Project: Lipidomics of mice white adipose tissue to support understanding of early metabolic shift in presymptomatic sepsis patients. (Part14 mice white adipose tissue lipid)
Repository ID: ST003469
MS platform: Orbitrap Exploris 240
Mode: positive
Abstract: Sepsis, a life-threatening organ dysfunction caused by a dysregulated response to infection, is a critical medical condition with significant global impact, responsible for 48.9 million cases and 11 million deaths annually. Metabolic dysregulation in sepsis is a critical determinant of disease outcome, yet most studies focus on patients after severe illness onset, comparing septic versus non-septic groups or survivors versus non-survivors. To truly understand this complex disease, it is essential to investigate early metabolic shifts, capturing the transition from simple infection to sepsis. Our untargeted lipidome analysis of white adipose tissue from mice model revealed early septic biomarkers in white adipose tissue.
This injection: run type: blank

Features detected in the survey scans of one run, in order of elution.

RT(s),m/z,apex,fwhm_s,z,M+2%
939,912.786,5.6e4,12,-,-
939,705.519,5.2e4,13,-,-
939,810.718,4.7e4,11,-,-
940,1243.361,2.3e5,3,-,-
940,557.348,9.3e4,5,-,-
940,801.587,8.9e4,6,-,-
940,1230.353,6.0e4,3,-,-
940,1232.353,5.8e4,3,-,-
940,604.456,5.2e4,15,3,-
941,806.592,7.7e4,12,-,-
941,694.708,5.6e4,11,-,-
941,832.239,5.1e4,8,-,-
941,673.414,4.9e4,24,-,-
941,1042.768,6.0e4,16,-,-
941,972.390,5.7e4,7,-,-
941,597.224,4.8e4,23,-,-
942,624.138,6.5e4,30,-,-
942,609.882,5.1e4,16,-,-
943,778.583,1.1e5,10,-,-
943,718.528,6.6e4,5,-,-
943,571.429,5.5e4,11,-,-
943,761.606,9.2e4,7,1,-
943,782.723,7.6e4,13,-,-
943,738.735,7.1e4,7,-,-
943,775.688,6.5e4,12,-,-
943,527.403,6.1e4,9,-,-
943,294.939,5.3e4,25,-,-
943,601.375,4.7e4,8,-,-
944,796.739,2.0e5,8,1,28
944,745.628,1.7e5,7,1,-
944,534.283,5.3e4,28,-,-
944,745.456,4.8e4,11,-,-
945,817.943,7.4e4,21,-,-
945,755.555,5.9e4,5,-,-
945,891.667,5.6e4,11,-,-
945,875.986,4.9e4,5,-,-
945,870.739,9.0e4,16,-,-
945,856.637,6.5e4,23,-,-
946,273.167,7.1e4,48,-,-
946,788.578,6.3e4,7,-,-
